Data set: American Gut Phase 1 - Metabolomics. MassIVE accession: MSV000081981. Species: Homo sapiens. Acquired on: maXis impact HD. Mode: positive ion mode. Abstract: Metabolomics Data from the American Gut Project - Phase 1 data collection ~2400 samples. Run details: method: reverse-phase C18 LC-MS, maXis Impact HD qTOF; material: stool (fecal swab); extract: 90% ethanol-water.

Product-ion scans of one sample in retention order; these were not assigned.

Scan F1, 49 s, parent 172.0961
**vs [over 50%]** 84.9576	102.9698	125.9857
**s [20 to 50%]** 111.0780	116.0707	122.0158	134.9744	141.9280	143.9908	152.9533	155.9724

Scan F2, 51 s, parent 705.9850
**vs [over 50%]** 644.0093
**s [20 to 50%]** 705.9768
**m [5 to 20%]** 228.9718	265.9296	268.9297	275.3178	304.7760	377.8403	405.9155	421.1034	487.0417	508.4903	520.0082	526.9462	557.4085	575.8210	588.9368	602.0247	608.4969	609.9372	628.3935	631.5801	634.5547	644.1172	645.0117	645.9919	685.9869	686.9075

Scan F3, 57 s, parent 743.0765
**vs [over 50%]** 644.0104
**m [5 to 20%]** 122.0572	243.0476	247.9341	251.9493	395.9826	439.9981	569.2519	583.5837	623.0262	627.9786	637.9712	641.1241	642.0833	643.7426	645.0200	665.5977	667.4849	695.9769	705.9163	705.9544	705.9972	739.9787

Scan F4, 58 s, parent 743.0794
**vs [over 50%]** 644.0158
**s [20 to 50%]** 645.0121
**m [5 to 20%]** 268.9323	293.0667	370.0247	393.8739	426.8657	433.9723	455.9967	489.0941	530.8298	535.8451	548.4285	576.9349	594.8754	602.0052	622.0245	646.0226	646.6610	664.0514	695.8815	705.9603

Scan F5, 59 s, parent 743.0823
**vs [over 50%]** 644.0117
**m [5 to 20%]** 228.9115	233.9670	256.9468	265.0092	330.9792	361.1082	376.9210	387.0675	393.9630	432.0143	444.0404	503.9315	520.0004	542.0026	547.9853	550.7659	582.0116	599.1913	614.1561	621.9691	622.0316	644.9852	694.7051	739.9573	741.0163

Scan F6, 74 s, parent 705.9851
**vs [over 50%]** 644.0143
**s [20 to 50%]** 705.9852
**m [5 to 20%]** 84.9577	116.9977	166.0243	248.9264	297.0691	316.9522	356.8654	497.9977	584.8433	602.0292	602.9507	620.2311	622.0278	630.4033	630.8090	644.9937	645.0444	648.3663	653.9208	682.1229	703.9784	704.3962
**w [up to 5%]** 581.9692	600.1739	639.9604

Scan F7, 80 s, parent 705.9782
**vs [over 50%]** 644.0070
**s [20 to 50%]** 705.9758
**m [5 to 20%]** 375.0668	396.8516	498.0221	582.0168	603.0300	643.9424	645.0221
**w [up to 5%]** 90.0898	407.9570	453.0146	453.9947	520.8320	537.9408	586.8492	599.7966	602.0184	602.0527	634.8441	641.6579	644.0833	662.0894	677.9865

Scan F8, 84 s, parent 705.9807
**vs [over 50%]** 644.0102
**s [20 to 50%]** 602.0252	705.9849
**m [5 to 20%]** 84.9136	84.9579	229.9247	254.9230	289.9187	370.7210	382.2850	533.5029	563.0386	581.9974	616.5742	645.0021	659.9966
**w [up to 5%]** 203.9084	244.9281	355.9189	459.8264	491.9253	587.7583	598.9579	646.0063	678.7695

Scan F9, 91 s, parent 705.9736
**vs [over 50%]** 644.0088
**m [5 to 20%]** 166.0049	205.0840	291.1262	303.0582	371.9636	393.9715	394.9689	395.0205	405.0653	430.8049	478.9803	535.8366	562.9551	582.0393	602.0261	603.0182	622.0334	628.9876	645.0237	657.7320	663.4636	666.9664	679.8696	685.9989	689.9844

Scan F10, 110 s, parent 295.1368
**vs [over 50%]** 164.0728	192.0655	209.0918
**s [20 to 50%]** 106.0652
**m [5 to 20%]** 118.0639	120.1029	146.1174	160.0465	175.0813	192.1107	193.0698	201.0881	210.0926	252.9869	279.1126	295.1362
**w [up to 5%]** 99.0421	107.0673	132.0410	150.0562	165.0786	193.0990	209.0458	220.1059	249.0145	276.0073	278.0759	278.1053

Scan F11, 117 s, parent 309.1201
**vs [over 50%]** 106.0640	151.0855	264.0940
**s [20 to 50%]** 134.0588
**m [5 to 20%]** 107.0676	133.0644	145.0668	152.0884	169.0202	176.9036	201.1366	234.0338	248.0483	256.0154	265.0984	266.9725	275.0463	280.9617	281.0507	292.0833
**w [up to 5%]** 122.9678	137.0058	159.0413	176.0217	195.1085	272.0457	283.0606	300.1330

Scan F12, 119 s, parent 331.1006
**vs [over 50%]** 287.1118
**s [20 to 50%]** 199.0492	288.1170	331.1032
**m [5 to 20%]** 84.0819	90.0553	93.0321	108.9947	111.0571	141.0658	150.0622	151.0606	173.0678	211.9879	212.9834	217.0583	224.0352	259.0825	259.1164	260.1185	265.0622	292.0829	312.0156	318.0128	328.0070	329.0610
**w [up to 5%]** 154.9934	174.0685

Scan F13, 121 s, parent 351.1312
**vs [over 50%]** 193.0975
**s [20 to 50%]** 106.0658	148.0776
**m [5 to 20%]** 107.0670	115.0878	120.0784	126.0564	176.0728	186.1108	194.0953	201.0520	219.0782	219.9985	222.0246	255.0313	264.0979	265.1010	276.0752	287.9799	292.0942	304.9698	320.9799	333.1831	351.1323
**w [up to 5%]** 162.0516	196.0927	288.1333	321.1490

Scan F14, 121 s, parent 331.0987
**vs [over 50%]** 106.9996	150.0583	329.0658
**s [20 to 50%]** 151.0601	199.0470	211.9866	287.1162
**m [5 to 20%]** 98.0593	99.0417	107.9967	116.0685	133.0139	140.0634	142.0808	148.0530	149.0800	167.0693	173.0706	180.0157	180.0903	193.9770	210.0190	251.0039	259.1123	282.9855	288.1186	317.1553	331.1025

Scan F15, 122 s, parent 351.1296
**vs [over 50%]** 106.0647	148.0766	176.0697	193.0949
**s [20 to 50%]** 264.0988
**m [5 to 20%]** 91.0563	113.0398	125.0012	129.0529	148.0538	155.1190	159.0429	161.0025	173.0294	177.0717	191.7792	194.0950	202.1084	209.1449	220.1094	231.0462	250.0851	251.0831	292.0903	312.1061	333.1600	335.2736	348.0027

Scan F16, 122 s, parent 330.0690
**vs [over 50%]** 106.9986	150.0584	287.1102
**s [20 to 50%]** 180.0152	199.0492	259.1162
**m [5 to 20%]** 96.0539	115.0214	124.0140	131.0195	139.0852	148.0449	150.0285	152.0573	180.0937	196.0984	211.9875	240.0701	247.1307	249.0788	251.0960	277.0422	283.0618	288.1081	293.1155	302.1435	328.1039	328.3221

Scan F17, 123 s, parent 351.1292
**vs [over 50%]** 193.0973
**s [20 to 50%]** 106.0658	148.0762
**m [5 to 20%]** 176.0714	188.1259	195.1140	198.0679	221.0966	228.1399	264.0992	292.0923	349.1986
**w [up to 5%]** 91.0547	98.0264	120.0797	132.0363	175.0025	193.0389	194.0954	198.1172	208.0310	230.1370	231.1134	262.0546	265.1000	289.1451	326.1261	327.0721

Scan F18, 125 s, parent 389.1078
**vs [over 50%]** 345.1171
**s [20 to 50%]** 329.1170
**m [5 to 20%]** 132.0820	134.0615	137.0341	145.0835	174.0515	195.0314	231.0721	257.0568	259.0738	267.0595	272.9604	304.0507	317.1256	322.0357	346.1319	356.1417	373.1961	389.1055
**w [up to 5%]** 118.0840	177.9948	214.9520	219.9101	276.1214	288.0944	335.0833	380.4585

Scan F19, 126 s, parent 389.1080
**vs [over 50%]** 345.1193
**s [20 to 50%]** 257.0524	389.1039
**m [5 to 20%]** 111.0538	182.0660	229.1161	231.0650	241.0589	259.0617	269.0731	276.0284	288.0691	288.1000	300.0698	319.1502	321.0008	329.1207	336.0988	340.9827	345.2596	346.1163	371.2320
**w [up to 5%]** 161.0715	213.1231	232.0460	258.0432	279.0775	317.1260

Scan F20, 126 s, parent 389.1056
**vs [over 50%]** 345.1155
**s [20 to 50%]** 257.0563
**m [5 to 20%]** 154.0590	232.0266	242.0929	288.0912	299.0900	317.0777	317.1249	329.1346	346.1209	347.1174	389.1069
**w [up to 5%]** 98.0229	107.9748	121.0351	227.0324	233.0616	239.1105	241.0508	258.0604	276.0934	284.2417	315.1651	319.1313	337.1225	363.0922	382.1143

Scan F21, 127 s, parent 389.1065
**vs [over 50%]** 345.1161
**s [20 to 50%]** 346.1165	389.1122
**m [5 to 20%]** 231.0751	242.0926	257.0519	317.1226	329.1228	347.0871	347.1266
**w [up to 5%]** 111.0548	136.0422	137.0599	154.0617	224.0406	232.0791	250.0281	251.0714	252.0655	264.8711	270.0901	277.0638	288.1071	319.1206	344.1724	352.1005	362.8781	382.0221

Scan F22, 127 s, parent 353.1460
**vs [over 50%]** 195.1138
**s [20 to 50%]** 106.0638	150.0916	193.0994	264.0998
**m [5 to 20%]** 148.0751	151.0930	177.0972	178.0891	186.1118	196.1192	203.0820	221.0872	292.0936
**w [up to 5%]** 89.0739	91.0523	117.0790	120.0794	129.1087	132.0451	149.0806	150.0502	159.0376	166.1274	210.0038	220.1084	275.9037	338.0788

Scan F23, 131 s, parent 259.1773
**vs [over 50%]** 158.0936	259.1801
**s [20 to 50%]** 91.0534	119.0859	130.0641	130.0996	132.1021	134.0714	148.0786	152.0768	156.1349	175.1427	185.0715	199.0498	199.1501	200.1277	215.1271	224.0476	229.0174	240.0764
**m [5 to 20%]** 183.0754	189.1276	257.1456

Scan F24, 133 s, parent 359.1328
**vs [over 50%]** 121.0735	199.0481
**s [20 to 50%]** 287.1459	315.1407
**m [5 to 20%]** 83.0631	86.0976	99.0896	111.0893	139.0857	148.0409	200.0518	224.0327	242.1496	254.1007	255.0378	287.0818	288.1516	316.1461	317.1418	328.0774
**w [up to 5%]** 143.0669	173.0699	191.0822	203.0851	240.0695	304.1560	315.1029	357.2679

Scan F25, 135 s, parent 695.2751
**vs [over 50%]** 359.1333
**s [20 to 50%]** 199.0475	287.1477	315.1408
**m [5 to 20%]** 121.0282	121.0729	195.1009	241.0538	262.0313	273.0786	294.9177	297.1346	305.1449	360.1382	375.0878	379.1187	407.1569	632.3161
**w [up to 5%]** 125.0026	183.0873	221.1055	237.0653	242.9850	275.1869	300.0919	353.1344	355.2070	377.0726

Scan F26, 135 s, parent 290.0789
**vs [over 50%]** 175.0864	203.0820	218.0985	246.0853
**s [20 to 50%]** 81.0333	115.0477	126.1263	132.0833	133.0127	145.0616	147.0900	151.0777	160.0785	161.0893	162.9454	175.0502	186.0463	200.0744	201.0623	207.0575	225.0617	225.1124	233.0466	236.1329	245.1425	247.0805	252.1488	254.7881

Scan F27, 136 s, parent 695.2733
**vs [over 50%]** 359.1306
**s [20 to 50%]** 199.0462	287.1510
**m [5 to 20%]** 83.0472	143.0700	186.0303	186.0831	187.0330	193.0982	201.1042	209.1564	217.0618	235.0027	250.9711	263.1196	297.1286	298.1248	315.1423	353.1438	358.0631	360.1330	396.0964	401.1467	448.2240	463.0595	564.1924	576.6617	693.4309

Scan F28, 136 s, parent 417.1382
**vs [over 50%]** 257.0541	373.1525
**s [20 to 50%]** 258.0523	259.0725	345.1510	374.1479	375.1558
**m [5 to 20%]** 99.0913	107.9730	121.0743	139.0834	148.1158	171.0403	180.0357	231.0719	233.0591	242.0535	269.0800	270.1175	300.0575	329.1684	340.0629	346.1519	357.1518	373.0962	383.1483
**w [up to 5%]** 201.0556	212.0353

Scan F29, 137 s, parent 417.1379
**vs [over 50%]** 257.0551	345.1543	373.1467
**m [5 to 20%]** 99.0947	111.0896	139.0851	165.0615	210.0913	231.0712	251.0688	257.0138	258.0566	259.0651	346.1483	357.1476	374.1504	417.1357
**w [up to 5%]** 100.0923	121.0745	175.0900	232.0774	233.0636	270.1234	329.1536	355.1403	359.7208	374.1122	375.1673

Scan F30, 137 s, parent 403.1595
**vs [over 50%]** 243.0726	359.1665
**s [20 to 50%]** 244.0773	331.1741
**m [5 to 20%]** 111.0873	217.0981	241.0620	332.1845	360.1727	403.1618
**w [up to 5%]** 106.0656	116.0894	121.0716	151.0092	186.9400	213.0285	241.0167	241.9614	245.0761	271.0319	283.0341	290.1357	298.0666	333.0970	373.6832	396.0968	401.1526	401.2686

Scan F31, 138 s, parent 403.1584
**vs [over 50%]** 243.0739	359.1692
**s [20 to 50%]** 331.1734
**m [5 to 20%]** 139.0839	244.0744	332.1759	360.1707	403.1577
**w [up to 5%]** 121.0762	124.0867	156.0308	161.9958	171.0781	184.0467	190.0998	195.1146	201.0551	212.0733	218.0991	262.0810	285.0305	317.2904	321.2201	327.2562	329.1662	341.1402	372.8324	401.1733

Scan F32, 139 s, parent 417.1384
**vs [over 50%]** 257.0536	345.1550	373.1498
**s [20 to 50%]** 374.1531
**m [5 to 20%]** 99.0926	121.0716	139.0840	165.0638	209.0979	231.0748	258.0552	270.1186
**w [up to 5%]** 111.0889	117.1024	164.0724	192.0651	202.0141	233.0794	259.0684	269.0876	316.1295	346.1520	347.1571	357.1505	373.0593	375.1497	383.2380	417.1406

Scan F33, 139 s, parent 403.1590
**vs [over 50%]** 243.0742	331.1734	359.1710
**m [5 to 20%]** 244.0726	332.1804
**w [up to 5%]** 87.0898	102.0534	111.0907	113.0832	139.0838	173.0878	176.0659	200.0091	203.0386	217.1003	227.1375	261.0532	263.2892	289.0883	297.1458	309.9594	322.9498	328.1332	341.1563	349.0005	360.1689	360.3970	385.1364

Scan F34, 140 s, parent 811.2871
**vs [over 50%]** 257.0515	417.1383
**s [20 to 50%]** 345.1594	373.1492	418.1429
**m [5 to 20%]** 165.0631	258.0593	270.1196	374.1554	375.1363	389.1078
**w [up to 5%]** 170.0823	178.0796	198.0377	231.0761	295.0498	297.1638	298.1193	346.1516	389.0452	415.0989	419.1459	420.1483	469.0539	501.2736	587.3815	733.1976	741.2927

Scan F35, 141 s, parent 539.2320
**vs [over 50%]** 539.2309
**m [5 to 20%]** 118.0873	131.0181	203.0613	203.0913	215.0630	409.1323	419.1964	421.1718	449.0701
**w [up to 5%]** 127.0642	185.0811	209.0912	243.9293	275.1496	296.0676	299.0230	301.1203	305.1682	360.1086	363.1086	364.1408	380.8436	414.1486	441.0547	453.0852	478.8355	520.2546

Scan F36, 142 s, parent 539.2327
**vs [over 50%]** 539.2291
**m [5 to 20%]** 95.0849	214.1413	230.9469	246.1100	349.9896	351.1381	354.0844	361.0717	381.8061	391.2532	407.0654	416.9764	421.1849	423.2209	433.0970	443.5161	456.0067	475.0947	487.1294	487.5510	498.5041	513.0891	517.0901	521.2373	536.2687
**w [up to 5%]** 288.1641	334.1958

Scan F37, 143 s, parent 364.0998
**vs [over 50%]** 170.1208
**s [20 to 50%]** 130.1353	164.0778	171.1191	176.0912	201.0148	215.0464	228.9350	247.0473	286.0437	321.1272	362.1927
**m [5 to 20%]** 85.0365	106.9982	115.0867	137.0984	145.0196	175.0872	195.1135	226.0665	252.0601	253.1284	279.1039	282.0727	283.1440	322.1264	329.0048	351.0270

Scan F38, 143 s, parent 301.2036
**vs [over 50%]** 283.1751
**s [20 to 50%]** 89.0596	133.0857
**m [5 to 20%]** 177.1115	284.1782
**w [up to 5%]** 90.0644	134.0887	195.1220	221.1436	239.1494	285.1807

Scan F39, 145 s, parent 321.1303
**vs [over 50%]** 319.1364
**m [5 to 20%]** 156.1389	261.1295
**w [up to 5%]** 262.1305

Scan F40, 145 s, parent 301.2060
**vs [over 50%]** 283.1753
**s [20 to 50%]** 89.0600	133.0857
**m [5 to 20%]** 177.1131	284.1803
**w [up to 5%]** 134.0889	195.1223	239.1449

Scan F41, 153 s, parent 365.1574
**vs [over 50%]** 365.1569
**m [5 to 20%]** 176.0720	363.1647
**w [up to 5%]** 132.0712	141.0878	147.0222	148.0473	156.0910	169.0769	195.0997	196.0922	209.0902	215.0490	219.1160	221.0103	232.0326	236.9901	239.1389	255.0042	267.1297	288.0760	297.0192	305.1786	322.9872	336.1872	341.9588	345.1345	348.0614

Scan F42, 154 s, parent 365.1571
**vs [over 50%]** 363.1617
**s [20 to 50%]** 365.1557
**m [5 to 20%]** 305.1544

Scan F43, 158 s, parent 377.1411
**vs [over 50%]** 377.1446
**m [5 to 20%]** 227.2013	319.1369	373.9114
**w [up to 5%]** 106.0645	130.9472	145.0125	148.0835	169.1343	170.9949	175.0616	190.0738	220.1122	228.2069	247.1354	258.9632	261.1328	263.1533	273.1452	308.1805	317.1681	319.0789	336.3519	337.2448	343.9886	360.1734	375.0558

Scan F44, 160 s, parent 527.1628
**vs [over 50%]** 324.1375
**s [20 to 50%]** 106.0652	174.0579	307.1106	333.0893	482.1696
**m [5 to 20%]** 128.0524	147.0927	151.0870	160.0417	175.0863	189.0686	191.0835	201.0666	209.0913	220.1060	248.1029	259.0708	264.0968	279.1170	292.0928	325.1428	350.1173	368.1286	438.1800	483.1731	508.1499	527.1600

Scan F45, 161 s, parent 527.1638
**vs [over 50%]** 324.1380
**s [20 to 50%]** 106.0652	174.0586	292.0926	307.1115	325.1408	333.0905	482.1713
**m [5 to 20%]** 128.0528	147.0921	160.0422	175.0866	189.0693	191.0848	201.0666	209.0923	220.1068	248.1033	259.0714	264.0975	279.1151	350.1177	368.1266	438.1820	483.1743	484.1667	508.1487	527.1623

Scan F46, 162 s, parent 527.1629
**vs [over 50%]** 324.1380
**s [20 to 50%]** 106.0653	174.0578	292.0923	307.1117	333.0909	482.1700
**m [5 to 20%]** 128.0526	147.0921	160.0428	175.0865	189.0691	191.0849	201.0672	209.0921	220.1089	235.0742	248.1033	259.0726	264.0969	279.1159	325.1396	350.1166	368.1290	438.1794	483.1736	508.1506	527.1647

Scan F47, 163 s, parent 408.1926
**vs [over 50%]** 408.1915
**s [20 to 50%]** 349.1842
**m [5 to 20%]** 324.1373	350.1839
**w [up to 5%]** 160.0435	170.0636	173.0706	174.0630	220.1065	307.1103

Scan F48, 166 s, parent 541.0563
**vs [over 50%]** 271.0323
**s [20 to 50%]** 156.0110
**m [5 to 20%]** 272.0330	273.0281
**w [up to 5%]** 157.0083	158.0156

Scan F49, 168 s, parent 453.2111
**vs [over 50%]** 451.2150
**s [20 to 50%]** 453.2095
**m [5 to 20%]** 391.1437	393.2110
**w [up to 5%]** 160.0420	173.0731	435.1375

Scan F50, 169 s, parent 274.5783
**vs [over 50%]** 115.0881	156.0714	207.0418
**s [20 to 50%]** 84.0795	86.1003	87.0272	90.1082	93.0537	99.0900	108.0419	115.0104	122.9856	130.0660	130.1072	144.0724	155.0477	158.0047	182.0803	187.0715	189.0536	193.0866	199.0742	202.0796	203.0742	208.0265	215.0487	215.1006	257.1203

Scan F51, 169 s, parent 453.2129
**vs [over 50%]** 451.2148
**m [5 to 20%]** 393.2106	453.2163
**w [up to 5%]** 394.2138
